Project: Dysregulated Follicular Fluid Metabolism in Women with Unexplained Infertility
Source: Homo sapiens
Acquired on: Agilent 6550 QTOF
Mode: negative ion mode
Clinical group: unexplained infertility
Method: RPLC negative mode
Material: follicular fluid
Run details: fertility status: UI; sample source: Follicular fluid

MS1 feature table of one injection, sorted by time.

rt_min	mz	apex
6.36	618.2818	1.1e3
6.36	459.1403	1.0e3
6.36	463.0789	8.5e2
6.36	485.0732	7.3e2
6.36	488.1906	7.2e2
6.36	372.1777	5.7e2
6.40	416.9947	1.7e3
6.40	282.9838	1.4e3
6.40	262.9920	1.1e3
6.40	311.1847	1.0e3
6.40	152.9962	1.0e3
6.40	499.2641	1.0e3
6.40	539.0055	9.8e2
6.40	143.8858	9.7e2
6.40	236.8961	9.0e2
6.40	239.1640	7.3e2
6.40	620.2970	7.3e2
6.40	208.9337	6.6e2
6.40	225.8445	5.2e2
6.42	390.2377	1.4e3
6.42	404.9961	1.4e3
6.42	549.0103	1.1e3
6.42	541.0132	1.1e3
6.42	545.0112	1.0e3
6.42	537.0039	9.8e2
6.42	169.0104	7.4e2
6.42	269.1285	4.5e2
6.43	272.9937	1.3e3
6.43	200.8022	8.0e2
6.43	212.9966	7.3e2
6.43	194.8898	7.0e2
6.43	122.8928	4.5e2
6.45	497.2664	2.6e3
6.45	411.0008	1.6e3
6.45	344.9941	1.6e3
6.45	402.9972	1.3e3
6.45	503.0040	1.3e3
6.45	332.9898	1.2e3
6.45	381.1382	6.2e2
6.45	213.0169	5.2e2
6.45	264.7809	5.1e2
6.45	361.2367	4.8e2
6.45	461.1372	4.5e2
6.47	356.9927	2.5e3
6.47	159.8439	1.8e3
6.47	326.9869	1.5e3
6.47	320.9905	1.4e3
6.47	268.9914	1.2e3
6.47	158.8924	1.0e3
6.47	190.9926	1.0e3
6.47	193.0856	9.4e2
6.47	617.0108	6.2e2
6.47	179.0108	5.4e2
6.47	501.2237	3.8e2
6.50	405.0002	1.6e3
6.50	292.9826	1.6e3
6.50	338.9943	1.5e3
6.50	477.0084	1.5e3
6.50	155.9106	1.1e3
6.50	270.9989	8.5e2
6.50	263.8499	5.0e2
6.50	302.9285	4.9e2
6.50	641.0202	4.0e2
6.53	490.9941	1.7e3
6.53	278.9879	1.6e3
6.53	286.9937	1.6e3
6.53	270.9821	1.1e3
6.53	557.0046	1.0e3
6.53	565.0090	9.8e2
6.53	575.0212	9.4e2
6.53	262.9947	8.9e2
6.53	449.1722	7.7e2
6.53	374.2424	5.8e2
6.53	271.0196	5.2e2
6.55	236.9960	1.4e3
6.55	571.0125	1.0e3
6.55	603.0114	6.1e2
6.58	543.0164	1.2e3
6.58	182.9885	9.2e2
6.58	383.1857	7.8e2
6.58	142.9483	7.0e2
6.58	437.1307	6.7e2
6.58	312.8832	5.9e2
6.60	565.0176	1.2e3
6.60	261.0144	9.0e2
6.60	175.8379	8.8e2
6.60	603.0235	7.8e2
6.60	202.9243	7.6e2
6.60	372.1744	7.4e2
6.60	233.1531	6.9e2
6.60	653.0266	5.0e2
6.62	386.9955	2.0e3
6.62	218.9865	1.3e3
6.62	230.9899	1.3e3
6.62	257.0021	7.3e2
6.62	617.0239	5.4e2
6.62	178.9235	5.3e2
6.62	375.9940	4.1e2
6.63	385.2014	2.8e3
6.63	296.9927	1.6e3
6.63	527.0131	1.3e3
6.63	236.9905	1.1e3
6.63	633.0163	7.0e2
6.63	118.0288	7.0e2
6.63	141.8677	5.8e2
6.63	635.0275	4.3e2
6.63	442.0031	4.2e2
6.63	178.8823	3.8e2
6.65	324.9922	2.1e3
6.65	310.9920	1.6e3
6.65	424.9981	1.4e3
6.65	240.9897	1.4e3
6.65	150.8609	1.2e3
6.65	198.9941	8.0e2
6.65	233.0016	7.9e2
6.65	377.2561	6.4e2
6.65	627.0097	6.0e2
6.65	262.7842	5.9e2
6.65	383.1915	5.5e2
6.67	366.9931	1.7e3
6.67	402.9979	1.6e3
6.67	292.9900	1.3e3
6.67	160.9140	1.0e3
6.67	585.0178	8.3e2
6.67	210.8976	8.2e2
6.67	437.1347	7.2e2
6.67	251.0913	6.2e2
6.67	144.9892	6.0e2
6.67	428.1237	5.8e2
6.67	256.7653	3.8e2
6.67	488.0120	3.4e2
6.70	394.9932	2.3e3
6.70	434.9988	2.1e3
6.70	437.0048	1.8e3
6.70	384.9946	1.8e3
6.70	326.9913	1.5e3
6.70	306.9894	1.5e3
6.70	443.0001	1.4e3
6.70	260.9935	1.4e3
6.70	308.9911	1.3e3
6.70	197.0001	9.2e2
6.70	609.0112	6.3e2
6.70	637.0258	5.9e2
6.70	436.0077	5.5e2
6.70	302.9296	4.4e2
6.70	137.0238	4.3e2
6.70	655.0248	3.7e2
6.73	456.9986	1.6e3
6.73	463.0082	1.5e3
6.73	158.9149	1.4e3
6.73	429.1269	1.3e3
6.73	559.0127	1.0e3
6.73	165.8357	7.9e2
6.73	479.0683	7.1e2
6.73	377.0836	6.0e2
6.73	331.2466	5.0e2
6.75	334.9930	1.7e3
6.75	262.9921	1.0e3
6.75	283.0006	1.0e3
6.75	182.9853	9.5e2
6.75	611.0144	7.6e2
6.75	474.0057	3.9e2
6.78	298.9918	1.8e3
6.78	148.8897	1.8e3
6.78	523.0071	1.7e3
6.78	423.1506	1.5e3
6.78	246.9961	1.2e3
6.78	573.0060	1.1e3
6.78	603.0130	1.0e3
6.78	422.1554	1.0e3
6.78	168.9905	8.2e2
6.78	431.2272	7.0e2
6.80	404.9965	1.7e3
6.80	533.0122	1.7e3
6.80	338.9931	1.6e3
6.80	282.9806	1.6e3
6.80	557.0139	1.2e3
6.80	386.2052	6.9e2
6.80	126.9021	5.5e2
6.81	340.9920	2.1e3
6.81	356.9908	2.0e3
6.81	300.9939	1.6e3
6.81	258.9940	9.7e2
6.81	164.9938	8.2e2
6.81	174.9979	6.0e2
6.81	178.8335	5.1e2
6.81	130.9241	5.1e2
6.81	428.1310	5.0e2
6.81	229.8781	4.7e2
6.83	455.0060	2.2e3
6.83	416.9992	2.1e3
6.83	236.9874	1.2e3
6.83	299.0132	1.1e3
6.83	250.9963	9.8e2
6.83	175.8366	9.2e2
6.83	234.9958	8.5e2
6.83	372.1763	5.5e2
6.83	269.1294	4.6e2
6.83	287.2211	4.6e2
6.83	402.0037	4.4e2
6.83	133.8866	4.3e2
6.85	292.9868	1.7e3
6.85	569.0072	1.3e3
6.85	268.9914	1.3e3
6.85	193.0864	9.8e2
6.85	157.9086	8.8e2
6.85	194.8909	7.8e2
6.86	372.9888	1.9e3
6.86	431.0006	1.8e3
6.86	288.9902	1.3e3
6.86	623.0243	6.4e2
6.86	200.9518	4.7e2
6.90	509.0033	1.7e3
6.90	461.0016	1.7e3
6.90	244.9857	1.1e3
6.90	140.9172	8.6e2
6.90	377.2547	7.7e2
6.90	645.0187	6.4e2
6.90	183.0052	5.6e2
6.93	483.0068	1.9e3
6.93	428.9957	1.7e3
6.93	499.2860	1.7e3
6.93	220.9833	1.7e3
6.93	228.9892	1.7e3
6.93	481.2705	1.6e3
6.93	296.9905	1.5e3
6.93	383.1528	1.2e3
6.93	464.3000	1.2e3
6.93	583.0149	1.2e3
6.93	589.0172	1.0e3
6.93	140.9503	9.4e2
6.93	713.4744	7.5e2
6.93	631.0207	7.1e2
6.93	481.1632	6.9e2
6.93	437.1382	6.3e2
6.93	511.2893	5.8e2
6.93	199.9539	4.0e2
6.95	141.8864	1.0e3
6.95	212.9949	9.6e2
6.95	256.9924	8.6e2
6.95	500.2845	5.7e2
6.95	647.0280	5.4e2
6.98	405.0006	2.0e3
6.98	282.9844	1.5e3
6.98	222.9966	1.0e3
6.98	657.0260	7.0e2
6.98	689.0156	5.4e2
6.98	302.9275	5.1e2
6.98	268.8007	4.6e2
6.98	222.8491	4.2e2
7.00	150.8837	2.5e3
7.00	336.9912	2.2e3
7.00	533.0067	1.8e3
7.00	501.0351	1.5e3
7.00	186.9963	1.3e3
7.00	575.0087	1.3e3
7.00	238.9921	1.1e3
7.00	208.9853	1.0e3
7.00	142.9478	6.5e2
7.00	263.8511	5.7e2
7.02	177.8413	1.1e3
7.02	288.9952	1.1e3
7.02	190.9912	9.7e2
7.02	583.2555	5.8e2
7.02	427.2124	5.5e2
7.02	482.0081	3.6e2
7.03	152.8826	2.0e3
7.03	370.9936	1.8e3
7.03	270.9857	1.3e3
7.03	156.9201	1.3e3
7.03	306.9795	1.3e3
7.03	633.0144	9.1e2
7.03	256.9853	9.0e2
7.03	194.0809	8.7e2
7.03	202.9256	6.7e2
7.03	136.8633	6.5e2
7.05	458.9967	1.9e3
7.05	314.9895	1.7e3
7.05	447.1318	1.4e3
7.05	214.9950	1.3e3
7.05	164.9939	1.1e3
7.05	432.0089	1.0e3
7.05	176.9259	9.1e2
7.05	157.9077	8.9e2
7.05	221.0033	8.5e2
7.05	645.0088	8.2e2
7.05	234.9308	6.9e2
7.05	465.3035	5.4e2
7.05	176.8844	4.9e2
7.05	419.9966	4.7e2
7.05	413.9961	4.6e2
7.07	350.9953	2.0e3
7.07	232.9845	1.7e3
7.07	218.9887	1.5e3
7.07	625.0234	1.0e3
7.07	617.0137	7.7e2
7.07	202.9235	6.6e2
7.07	200.9245	5.3e2
7.10	450.9979	2.2e3
7.10	298.9888	1.7e3
7.10	318.9907	1.7e3
7.10	326.9858	1.4e3
7.10	635.0117	8.3e2
7.10	435.9996	5.4e2
7.10	232.9240	5.4e2
7.10	178.8831	5.3e2
7.13	364.9938	2.1e3
7.13	158.9175	1.6e3
7.13	236.9929	1.4e3
7.13	294.9855	1.2e3
7.13	257.0019	8.7e2
7.13	194.8920	7.6e2
7.13	667.0198	5.9e2
7.13	474.2389	5.5e2
7.13	450.0071	4.6e2
7.13	137.0244	4.6e2
7.17	392.9915	2.4e3
7.17	479.0051	2.0e3
7.17	338.9980	1.8e3
7.17	332.9912	1.4e3
7.17	210.8970	5.5e2
7.17	199.9524	5.4e2
7.21	356.9934	2.4e3
7.21	242.9844	1.7e3
7.21	312.9978	1.2e3
7.21	208.9844	1.1e3
7.21	273.0136	7.6e2
7.21	140.9185	7.1e2
7.21	262.7821	6.9e2
7.21	236.8962	5.4e2
7.21	168.9487	4.2e2
7.22	414.9958	2.4e3
7.22	254.9874	2.0e3
7.22	320.9877	1.2e3
7.22	150.8606	1.1e3
7.22	173.8399	1.1e3
7.22	110.9068	8.2e2
7.22	398.2095	5.3e2
7.22	381.9961	5.2e2
7.24	364.9830	1.8e3
7.24	344.9910	1.7e3
7.24	262.9940	1.4e3
7.24	160.9146	1.0e3
7.24	311.2211	7.8e2
7.24	514.0045	5.1e2
7.26	541.0121	1.7e3
7.26	260.9895	1.3e3
7.26	313.2365	1.0e3
7.26	115.9194	9.3e2
7.26	657.0165	9.0e2
7.26	267.1953	6.1e2
7.29	567.0125	1.7e3
7.29	419.9986	5.2e2
7.34	352.9895	2.0e3
7.34	258.9905	1.1e3
7.34	164.9270	8.1e2
7.34	506.0107	6.1e2
7.34	481.1605	5.8e2
7.34	185.0023	5.3e2
7.39	316.9872	2.2e3
7.39	577.0175	1.9e3
7.39	280.9897	1.7e3
7.39	224.9956	1.4e3
7.39	196.9847	9.6e2
7.39	183.0050	5.7e2
7.39	429.9953	5.6e2
7.43	193.0864	1.1e3
7.43	398.2053	1.0e3
7.43	174.9983	7.1e2
7.43	681.0320	6.8e2
7.43	524.0050	5.2e2
7.43	721.0305	5.1e2
7.43	121.0283	5.0e2
7.43	178.9232	4.8e2
7.43	252.9419	4.7e2
7.45	450.9925	2.6e3
7.45	496.3013	1.7e3
7.45	272.9916	1.4e3
7.45	320.1892	1.2e3
7.45	190.9933	9.3e2
7.45	302.9296	7.3e2
7.45	703.0231	6.0e2
7.48	402.9935	2.3e3
7.48	370.9919	1.9e3
7.48	250.9938	1.4e3
7.48	277.1427	1.4e3
7.48	288.9912	1.3e3
7.48	141.8890	1.3e3
7.48	667.0255	9.9e2
7.48	399.2109	8.1e2
7.48	415.2819	6.3e2
7.48	268.7988	5.6e2
7.48	709.0136	4.9e2
7.48	389.9950	4.2e2
7.52	398.9932	2.8e3
7.52	337.2361	2.7e3
7.52	547.0127	2.2e3
7.52	175.8382	1.0e3
7.52	203.7977	8.0e2
7.52	504.0012	5.4e2
